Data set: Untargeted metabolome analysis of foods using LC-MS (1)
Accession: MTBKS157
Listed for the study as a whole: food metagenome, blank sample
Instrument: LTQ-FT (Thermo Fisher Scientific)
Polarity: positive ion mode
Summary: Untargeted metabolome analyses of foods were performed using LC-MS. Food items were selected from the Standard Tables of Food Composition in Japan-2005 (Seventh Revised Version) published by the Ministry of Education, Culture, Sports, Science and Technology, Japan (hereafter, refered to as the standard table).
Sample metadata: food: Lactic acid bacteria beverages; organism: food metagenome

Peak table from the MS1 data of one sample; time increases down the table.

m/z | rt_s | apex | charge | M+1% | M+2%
898.626 | 2510 | 1.9e4 | - | - | -
424.924 | 2510 | 1.6e4 | - | - | -
563.283 | 2514 | 2.8e4 | 2 | 53 | -
690.459 | 2514 | 1.9e4 | - | - | -
613.743 | 2514 | 1.8e4 | - | - | -
898.461 | 2514 | 1.8e4 | 3 | 116 | -
856.929 | 2514 | 1.8e4 | - | - | -
959.486 | 2514 | 1.7e4 | 1 | 47 | -
796.871 | 2516 | 6.1e4 | 2 | 95 | -
805.082 | 2518 | 1.9e4 | 3 | 136 | -
871.617 | 2518 | 1.9e4 | - | - | -
1219.641 | 2519 | 2.3e4 | 1 | 87 | 29
714.388 | 2519 | 1.6e4 | 2 | 103 | -
871.114 | 2519 | 1.5e4 | 3 | 144 | -
612.356 | 2521 | 3.5e4 | 2 | 79 | -
844.442 | 2521 | 1.7e4 | - | - | -
651.838 | 2521 | 1.7e4 | 2 | 74 | -
735.059 | 2521 | 1.5e4 | 3 | 141 | -
690.492 | 2523 | 2.3e4 | - | - | -
871.283 | 2523 | 2.2e4 | 2 | 53 | -
1090.595 | 2523 | 1.5e4 | 1 | 54 | -
751.882 | 2525 | 1.8e4 | 2 | 86 | -
553.335 | 2527 | 3.0e4 | - | - | -
844.274 | 2527 | 2.6e4 | 3 | 81 | -
391.284 | 2527 | 1.7e4 | - | - | -
789.138 | 2527 | 1.6e4 | - | - | -
552.399 | 2527 | 1.6e4 | - | - | -
871.449 | 2528 | 1.9e4 | - | - | -
755.377 | 2528 | 1.6e4 | 1 | 31 | -
772.374 | 2530 | 3.8e4 | 2 | 75 | -
844.106 | 2530 | 1.5e4 | 2 | 134 | -
872.391 | 2532 | 3.0e4 | 2 | 73 | -
780.865 | 2532 | 1.6e4 | 2 | 64 | -
618.333 | 2534 | 5.2e4 | 2 | 71 | -
453.738 | 2534 | 2.3e4 | 2 | 39 | -
356.183 | 2534 | 2.2e4 | - | - | -
613.754 | 2534 | 2.0e4 | - | - | -
1016.997 | 2534 | 1.5e4 | 2 | 65 | -
1015.994 | 2536 | 2.8e4 | 2 | 110 | -
1097.573 | 2538 | 3.2e4 | 2 | 124 | -
